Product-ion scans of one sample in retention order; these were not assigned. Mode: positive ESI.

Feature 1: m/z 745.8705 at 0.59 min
[86.0965 216 / 121.0356 23 / 129.0569 32 / 132.1008 999 / 133.1065 34 / 204.0621 24 / 233.0594 39 / 351.9639 23 / 360.9691 125 / 361.9672 32 / 473.2002 33 / 632.7844 55 / 644.0074 24 / 745.8702 111]

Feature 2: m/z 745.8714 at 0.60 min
[86.0966 347 / 129.0534 48 / 132.1022 999 / 133.1026 81 / 192.0544 31 / 233.0543 78 / 245.9424 35 / 311.9450 27 / 360.9682 152 / 436.0781 25 / 482.2182 32 / 614.7906 40 / 632.8008 28 / 745.8666 156]

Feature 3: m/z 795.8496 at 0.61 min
[120.0640 51 / 123.0435 119 / 136.0734 229 / 137.0795 117 / 165.0556 260 / 166.0578 95 / 173.0426 37 / 182.0811 999 / 183.0787 58 / 184.0797 37 / 248.9834 38 / 360.9648 88 / 401.9802 38 / 622.0269 99]

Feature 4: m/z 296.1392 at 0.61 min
[114.0536 319 / 132.0982 128 / 133.1046 149 / 161.0682 101 / 178.1060 452 / 196.1141 242 / 212.1371 109 / 213.1252 162 / 230.1354 199 / 260.1117 462 / 276.1434 183 / 277.1480 218 / 278.1246 999 / 279.1282 263]

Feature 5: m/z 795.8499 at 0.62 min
[123.0449 126 / 136.0751 298 / 137.0760 44 / 147.0443 77 / 165.0533 278 / 166.0558 44 / 182.0555 47 / 182.0807 999 / 183.0871 140 / 233.0571 36 / 360.9699 31 / 393.9666 35 / 622.0215 129 / 795.8495 49]

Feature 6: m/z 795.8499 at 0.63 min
[119.0516 36 / 123.0443 87 / 136.0742 251 / 137.0788 69 / 165.0544 452 / 182.0811 999 / 183.0842 107 / 360.9634 50 / 361.9673 55 / 540.0211 31 / 622.0287 160 / 632.7849 48 / 784.8444 33 / 795.8559 47]

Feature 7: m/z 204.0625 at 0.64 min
[86.0940 999 / 89.0581 288 / 103.1216 360 / 112.9358 198 / 158.1154 198 / 168.1017 936 / 176.0114 153 / 185.1225 513 / 186.1114 189 / 186.9590 198 / 204.0635 909]

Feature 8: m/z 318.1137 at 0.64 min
[86.0607 42 / 86.0934 81 / 132.1028 49 / 156.1056 39 / 159.1500 199 / 160.1545 50 / 213.1822 37 / 218.0992 250 / 219.0929 45 / 256.0453 33 / 291.0342 33 / 316.1032 42 / 316.1346 50 / 318.1176 999]

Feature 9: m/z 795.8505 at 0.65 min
[123.0426 61 / 136.0756 267 / 137.0772 26 / 147.0451 36 / 165.0538 304 / 166.0559 20 / 175.1074 19 / 182.0807 999 / 183.0839 185 / 233.0558 35 / 360.9653 54 / 622.0204 79 / 632.7906 17 / 795.8433 55]

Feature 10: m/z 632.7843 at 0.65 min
[122.0216 45 / 182.0790 62 / 187.0450 72 / 192.0520 97 / 205.0756 44 / 219.0435 68 / 233.0560 553 / 234.0613 81 / 360.9677 999 / 361.9699 155 / 487.8788 193 / 614.7643 76 / 629.2151 47 / 632.7819 51]

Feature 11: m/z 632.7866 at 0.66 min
[189.0678 76 / 219.0432 27 / 232.9987 26 / 233.0559 461 / 234.0540 103 / 318.9569 35 / 360.9680 999 / 361.9711 130 / 487.8776 155 / 488.8701 45 / 585.8292 26 / 614.7723 53 / 629.1865 30 / 632.7806 89]

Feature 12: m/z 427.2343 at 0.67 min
[86.0973 56 / 129.0534 77 / 138.0536 52 / 160.0967 59 / 178.1052 178 / 243.3007 52 / 260.1121 161 / 278.1241 469 / 279.1264 64 / 296.1341 999 / 297.1419 132 / 313.9557 52 / 314.1056 80 / 425.1418 58]

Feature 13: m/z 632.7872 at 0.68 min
[192.0516 55 / 219.0379 24 / 231.9245 47 / 233.0543 522 / 234.0588 177 / 300.9241 26 / 318.9630 52 / 360.9674 999 / 361.9734 120 / 482.3503 26 / 487.8718 82 / 488.8860 27 / 614.7674 35 / 632.7869 136]

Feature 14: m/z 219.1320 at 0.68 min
[84.0416 177 / 118.0883 223 / 150.0599 200 / 173.0857 185 / 173.1295 999 / 201.1225 761 / 212.9499 123 / 217.1143 169]

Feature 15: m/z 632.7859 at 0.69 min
[148.0413 28 / 174.0458 35 / 189.0664 42 / 192.0548 146 / 193.0591 27 / 233.0551 561 / 234.0620 45 / 318.9518 83 / 360.9684 999 / 361.9672 155 / 487.8740 137 / 488.8727 34 / 614.7737 113 / 632.7840 63]

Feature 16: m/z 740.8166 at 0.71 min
[86.0955 421 / 117.0643 54 / 132.1022 933 / 192.0532 122 / 233.0545 683 / 234.0618 54 / 314.9621 180 / 360.9674 999 / 361.9658 198 / 487.8630 137 / 534.8571 64 / 614.7809 88 / 632.7824 172 / 644.7496 133]

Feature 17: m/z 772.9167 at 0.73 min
[86.0948 16 / 142.1225 124 / 159.1492 999 / 160.1521 106 / 161.1530 16 / 260.1092 15 / 271.8879 12 / 286.1102 12 / 636.7475 20 / 637.7652 27 / 644.7413 19 / 653.7471 14 / 670.7248 15 / 755.7073 13]

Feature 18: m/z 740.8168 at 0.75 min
[86.0967 109 / 132.1015 75 / 233.0563 576 / 234.0582 76 / 246.1833 48 / 314.9594 97 / 318.9575 47 / 360.9660 999 / 361.9674 123 / 487.8737 109 / 614.7748 82 / 632.7816 127 / 644.7579 128 / 716.7374 53]

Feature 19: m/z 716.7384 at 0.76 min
[103.1238 116 / 187.0509 133 / 189.0683 127 / 233.0631 248 / 240.0147 116 / 314.9614 999 / 360.9717 581 / 534.8585 107 / 559.8144 313 / 587.7847 260 / 587.8077 217 / 644.7471 161 / 688.7311 130 / 716.7472 110]

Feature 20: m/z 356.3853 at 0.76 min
[112.0433 56 / 164.0815 44 / 166.8676 102 / 212.9711 49 / 226.9624 50 / 251.8986 46 / 272.9516 44 / 314.9707 86 / 344.8761 556 / 345.3764 47 / 352.7201 43 / 353.8824 999 / 354.1720 52 / 354.3839 63]

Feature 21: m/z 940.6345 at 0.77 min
[127.9174 112 / 159.0523 112 / 187.0495 135 / 233.0498 121 / 273.9385 123 / 280.1245 95 / 314.9629 606 / 360.9671 383 / 486.8694 118 / 626.7521 98 / 633.7499 999 / 634.2470 235 / 634.7401 102 / 644.7575 277]

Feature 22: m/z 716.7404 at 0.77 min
[75.0265 116 / 233.0526 348 / 314.9623 999 / 315.9710 280 / 360.9651 473 / 404.9083 87 / 433.9042 99 / 516.8461 118 / 559.8081 280 / 587.8054 217 / 605.8431 87 / 644.7493 200 / 670.7347 208 / 716.7408 208]

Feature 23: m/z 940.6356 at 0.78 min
[188.0524 79 / 192.0522 55 / 233.0563 86 / 314.9633 210 / 315.9679 60 / 318.9518 93 / 342.9536 58 / 360.9669 198 / 463.8403 54 / 608.7407 57 / 626.7464 72 / 633.7521 999 / 634.2479 247 / 644.7540 116]

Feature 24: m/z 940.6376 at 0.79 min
[189.0628 63 / 192.0555 80 / 233.0560 78 / 314.9613 305 / 358.9503 85 / 360.9639 98 / 486.8644 92 / 626.7412 92 / 633.7495 999 / 634.2529 457 / 634.7465 60 / 635.7626 109 / 636.7801 77 / 644.7537 157]

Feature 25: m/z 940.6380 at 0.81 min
[192.0549 59 / 233.0545 98 / 314.9643 259 / 316.9790 60 / 318.9548 64 / 360.9731 166 / 486.8503 77 / 608.7291 80 / 626.7389 68 / 633.7498 999 / 634.2473 291 / 634.7511 96 / 635.7500 112 / 644.7562 104]

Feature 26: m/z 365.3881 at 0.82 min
[147.0562 83 / 166.8655 351 / 171.0170 91 / 183.0674 77 / 187.0492 126 / 188.0671 108 / 198.9562 86 / 217.9695 94 / 239.0322 77 / 314.9602 314 / 344.8784 745 / 345.0569 91 / 353.8824 999 / 358.9534 126]

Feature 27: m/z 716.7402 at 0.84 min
[233.0585 213 / 314.9646 999 / 360.9678 356 / 433.9052 140 / 480.8298 231 / 559.8079 498 / 587.7940 529 / 588.7817 130 / 614.7823 158 / 626.7524 122 / 632.7867 127 / 644.7568 574 / 671.7423 138 / 716.7405 293]

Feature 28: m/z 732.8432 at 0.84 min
[118.0843 178 / 187.0571 105 / 192.0539 178 / 233.0533 354 / 233.2714 168 / 314.9583 136 / 360.9681 999 / 361.9689 260 / 487.8686 184 / 604.7953 173 / 605.8172 110 / 614.7748 173 / 632.7688 184 / 633.7309 194]

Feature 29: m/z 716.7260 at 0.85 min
[166.8652 166 / 233.0513 291 / 314.9616 999 / 315.9685 260 / 360.9699 728 / 487.8502 163 / 516.8479 194 / 559.8079 878 / 560.8027 198 / 587.7998 493 / 632.7939 239 / 644.7531 579 / 645.7547 170 / 670.7329 180]

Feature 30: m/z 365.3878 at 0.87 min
[166.8640 135 / 187.0527 63 / 194.9847 45 / 205.9714 64 / 226.9843 45 / 267.9315 59 / 300.9109 92 / 342.8791 47 / 344.8329 45 / 344.8773 305 / 353.8847 999 / 354.3859 93 / 362.8836 47 / 362.8985 66]

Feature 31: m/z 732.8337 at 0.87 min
[118.0861 184 / 187.0527 111 / 233.0551 656 / 234.0707 67 / 239.1556 72 / 275.9470 65 / 314.9630 111 / 360.9672 999 / 361.9733 106 / 431.8907 115 / 468.8690 67 / 604.8013 119 / 632.7880 182 / 634.7957 67]

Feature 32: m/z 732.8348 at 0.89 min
[233.0536 741 / 244.0954 121 / 246.0061 124 / 272.9548 98 / 288.9911 98 / 314.9711 91 / 318.9659 101 / 360.9698 999 / 361.9687 124 / 431.8927 202 / 487.8631 121 / 494.8187 96 / 614.7693 129 / 632.7880 159]

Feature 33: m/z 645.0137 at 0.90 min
[187.0536 62 / 219.0368 41 / 233.0546 344 / 234.0288 48 / 234.0573 161 / 317.9455 55 / 318.9571 57 / 360.9688 999 / 361.9622 90 / 432.8934 43 / 487.8691 47 / 578.2744 47 / 632.7876 79 / 645.0121 489]

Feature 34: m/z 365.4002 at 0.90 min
[152.9856 97 / 166.8675 999 / 222.0989 90 / 272.9516 90 / 314.9559 129 / 323.8421 81 / 332.8740 99 / 340.9489 81 / 344.8780 444 / 345.3772 78 / 353.8798 596 / 354.3819 106 / 358.9534 113 / 362.8787 97]

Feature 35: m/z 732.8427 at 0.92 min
[118.0848 183 / 188.0479 131 / 192.0513 207 / 233.0570 457 / 314.9630 207 / 318.9536 122 / 360.9712 999 / 361.9643 247 / 416.9472 116 / 449.8983 113 / 459.8720 116 / 557.8641 107 / 586.7731 107 / 632.7931 369]

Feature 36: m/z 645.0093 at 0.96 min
[192.0355 71 / 233.0568 495 / 234.0627 112 / 267.0481 73 / 286.9870 73 / 287.0145 132 / 318.9612 130 / 360.9668 999 / 415.9317 69 / 451.3780 108 / 487.8650 169 / 578.2819 88 / 578.8077 85 / 645.0118 613]

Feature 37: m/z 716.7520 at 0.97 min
[233.0537 131 / 234.0651 111 / 314.9604 999 / 360.9692 502 / 388.9049 124 / 434.9100 99 / 498.8279 101 / 559.7997 527 / 587.7993 351 / 632.7736 99 / 644.7560 514 / 645.7706 124 / 670.7370 168 / 716.7498 173]

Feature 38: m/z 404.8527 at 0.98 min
[123.0530 148 / 145.0586 123 / 163.0016 87 / 166.8668 192 / 187.0520 153 / 203.1049 82 / 225.9565 77 / 231.9522 110 / 277.9529 999 / 314.9594 100 / 345.1537 77 / 365.3985 112 / 372.3885 100 / 404.8490 355]

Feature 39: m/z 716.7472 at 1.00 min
[187.0493 172 / 314.9605 999 / 360.9684 313 / 433.9135 172 / 434.9109 138 / 541.7776 155 / 559.7996 534 / 587.7476 144 / 587.7990 632 / 588.7885 152 / 614.7789 187 / 626.7424 172 / 632.7834 201 / 644.7547 379]

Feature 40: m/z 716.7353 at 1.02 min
[233.0575 236 / 314.9650 999 / 315.9672 195 / 360.9672 777 / 434.9253 171 / 541.7911 192 / 559.7973 390 / 587.7963 681 / 614.7700 178 / 626.7424 277 / 632.7844 222 / 635.7781 198 / 644.7540 732 / 672.7481 219]

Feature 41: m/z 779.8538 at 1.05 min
[120.0807 301 / 121.0808 60 / 157.0775 57 / 162.0922 49 / 166.0864 999 / 167.0907 120 / 168.0225 60 / 234.0565 45 / 336.9595 69 / 360.9625 120 / 361.9745 43 / 614.7772 80 / 628.7335 52 / 636.7419 88]

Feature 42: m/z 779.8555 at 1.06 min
[120.0799 564 / 121.0811 59 / 166.0868 999 / 167.0891 81 / 168.0914 53 / 233.0518 53 / 314.9577 23 / 360.9631 120 / 361.9712 33 / 386.0163 30 / 390.9454 27 / 487.8795 23 / 636.7477 35 / 671.2333 23]

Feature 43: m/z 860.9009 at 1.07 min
[118.0851 86 / 119.0920 100 / 126.0090 80 / 184.0942 106 / 230.1015 114 / 245.0692 550 / 246.0675 151 / 247.1266 999 / 248.0763 90 / 248.1316 221 / 263.0079 72 / 360.9687 215 / 361.9724 67 / 622.0225 61]

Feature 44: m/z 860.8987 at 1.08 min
[118.0872 274 / 126.0148 84 / 184.1055 75 / 227.0582 84 / 230.1024 225 / 245.0696 423 / 246.0720 82 / 247.0862 63 / 247.1282 999 / 248.1279 161 / 360.9702 84 / 614.7855 54 / 636.7498 56 / 773.8377 58]

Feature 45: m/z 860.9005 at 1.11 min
[118.0853 131 / 126.0123 160 / 156.0202 45 / 184.0960 113 / 198.0314 51 / 230.1038 145 / 245.0713 528 / 246.0710 68 / 247.0685 77 / 247.1309 999 / 248.0866 61 / 248.1330 314 / 249.1338 76 / 773.7851 74]

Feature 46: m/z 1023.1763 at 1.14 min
[103.0530 102 / 120.0837 87 / 166.0848 208 / 184.0869 105 / 192.0479 102 / 233.0563 87 / 314.9637 360 / 358.9500 140 / 360.9671 338 / 406.1794 87 / 408.4713 90 / 518.8759 93 / 633.7512 999 / 634.2515 211]

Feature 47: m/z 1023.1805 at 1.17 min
[188.0456 83 / 233.0530 193 / 314.9566 211 / 315.9745 91 / 318.9572 123 / 320.2860 104 / 439.8300 83 / 486.8673 83 / 515.8596 83 / 551.3261 86 / 633.7524 999 / 634.2469 162 / 635.7399 154 / 636.2399 107]

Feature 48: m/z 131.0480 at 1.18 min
[84.9598 194 / 86.0949 59 / 88.9504 54 / 103.0539 999 / 104.0555 76 / 131.0488 140]

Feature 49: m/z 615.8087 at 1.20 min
[148.0394 23 / 187.0511 23 / 188.0559 12 / 189.0663 17 / 192.0526 96 / 193.0556 12 / 219.0394 17 / 233.0553 562 / 234.0585 57 / 318.9571 43 / 360.9674 999 / 361.9707 145 / 362.9737 14 / 487.8729 26]

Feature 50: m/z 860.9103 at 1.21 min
[84.0413 62 / 118.0846 187 / 130.0512 108 / 184.0973 91 / 244.1640 75 / 244.8730 67 / 245.0601 73 / 245.1592 116 / 247.1292 999 / 248.1346 189 / 250.1469 60 / 253.0808 60 / 361.9727 81 / 773.8123 141]

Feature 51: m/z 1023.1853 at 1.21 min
[148.0412 118 / 166.0889 85 / 189.0696 75 / 314.9637 172 / 373.9514 127 / 405.2132 78 / 409.2084 78 / 487.8607 100 / 494.8550 91 / 610.7037 81 / 633.7471 999 / 634.2501 359 / 634.7679 145 / 644.7540 91]

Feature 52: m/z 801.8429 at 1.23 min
[168.0693 63 / 198.9751 77 / 233.0430 58 / 245.9996 72 / 314.9572 126 / 332.8429 51 / 360.9701 138 / 374.1826 56 / 400.9289 49 / 487.8499 75 / 636.7567 999 / 637.7625 271 / 644.7562 79 / 716.6999 61]

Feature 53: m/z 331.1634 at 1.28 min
[120.0817 408 / 121.0750 47 / 143.0604 30 / 147.0773 38 / 149.0565 38 / 166.0866 999 / 167.0881 197 / 171.0140 33 / 196.0676 45 / 205.9927 47 / 298.1759 32 / 302.9524 33 / 303.0847 33 / 331.1636 47]

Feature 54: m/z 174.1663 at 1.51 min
[86.0958 999 / 100.0683 132 / 146.9970 158 / 156.1389 795 / 174.1684 671]

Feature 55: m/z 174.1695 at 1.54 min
[81.0689 120 / 86.0953 999 / 88.0717 116 / 100.0754 83 / 114.0935 87 / 128.9964 187 / 144.0037 91 / 156.1391 290 / 174.1669 452]

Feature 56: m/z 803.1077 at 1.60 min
[164.0417 105 / 172.9643 125 / 182.0779 999 / 183.0827 165 / 186.0699 82 / 204.0637 82 / 263.9527 89 / 373.1370 76 / 406.4831 115 / 433.1133 76 / 484.4225 92 / 558.0173 99 / 602.0065 82 / 644.0057 115]

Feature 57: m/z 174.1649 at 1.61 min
[84.9601 100 / 86.0961 437 / 88.0747 78 / 101.0754 92 / 114.0874 78 / 124.9961 89 / 131.1184 100 / 156.1353 999 / 157.1375 68 / 174.1664 313]

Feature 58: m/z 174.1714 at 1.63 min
[86.0937 921 / 104.1216 129 / 112.0052 135 / 156.1383 870 / 157.1449 193 / 167.9490 142 / 174.1691 999]

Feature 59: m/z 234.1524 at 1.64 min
[116.9973 87 / 132.0998 999 / 158.8992 168 / 176.9371 157 / 187.1437 337 / 192.9421 141 / 202.9104 190 / 207.0602 168 / 215.1345 103 / 227.9570 114]

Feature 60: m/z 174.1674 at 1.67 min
[82.9515 172 / 86.0974 999 / 91.0546 81 / 101.0776 103 / 103.1234 120 / 104.1262 159 / 109.1026 69 / 128.9872 94 / 131.9285 77 / 149.9424 193 / 156.1380 454 / 156.9644 116 / 157.1407 116 / 174.1663 446]

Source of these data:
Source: Homo sapiens
Instrument: maXis impact HD
This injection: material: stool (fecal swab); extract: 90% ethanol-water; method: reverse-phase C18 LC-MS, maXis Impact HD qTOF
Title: American Gut Phase 1 - Metabolomics
MassIVE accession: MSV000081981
